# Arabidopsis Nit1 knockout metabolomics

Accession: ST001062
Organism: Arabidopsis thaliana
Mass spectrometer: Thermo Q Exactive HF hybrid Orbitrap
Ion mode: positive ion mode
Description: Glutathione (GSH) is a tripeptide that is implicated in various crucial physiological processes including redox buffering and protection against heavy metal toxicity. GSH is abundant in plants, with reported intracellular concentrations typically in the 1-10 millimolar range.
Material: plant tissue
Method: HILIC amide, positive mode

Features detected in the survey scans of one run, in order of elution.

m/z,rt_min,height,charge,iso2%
365.1758,5.08,6.9e5,-,-
158.1539,5.08,6.1e5,-,-
158.0734,5.08,5.3e5,-,-
88.0759,5.10,2.7e6,-,-
466.2188,5.10,4.3e6,1,4
105.1104,5.10,3.5e6,-,-
116.0707,5.10,2.0e6,-,-
516.1802,5.10,1.3e6,1,-
449.1920,5.11,7.1e5,-,-
64.3508,5.11,5.5e5,-,-
112.0758,5.12,4.1e6,1,-
176.1105,5.12,3.3e6,1,4
140.0707,5.12,1.9e6,-,-
287.0552,5.12,1.0e6,1,-
118.0652,5.12,2.2e6,-,-
88.0758,5.13,3.1e6,-,-
196.0462,5.13,2.4e6,1,9
105.1106,5.13,1.8e6,-,-
214.1019,5.13,5.5e5,-,-
97.0762,5.14,6.8e5,-,-
204.0877,5.15,1.8e6,1,8
481.1347,5.15,1.7e6,1,14
270.1550,5.15,1.3e6,1,-
464.1082,5.15,1.0e6,1,-
422.1071,5.15,8.7e5,1,-
500.1550,5.15,5.3e5,1,-
124.1122,5.16,2.7e6,1,-
458.2389,5.16,1.6e6,1,-
130.1591,5.16,1.3e6,1,-
129.1023,5.17,1.4e6,-,-
293.1168,5.18,2.2e6,1,3
117.0574,5.18,1.2e6,-,-
542.2600,5.18,6.3e5,1,-
214.1020,5.19,6.1e5,-,-
326.1236,5.20,9.8e5,1,-
437.0783,5.21,1.2e6,1,9
457.2072,5.21,8.3e5,1,-
522.3558,5.21,8.2e5,-,-
291.1817,5.21,6.9e5,1,-
525.3641,5.21,6.5e5,1,-
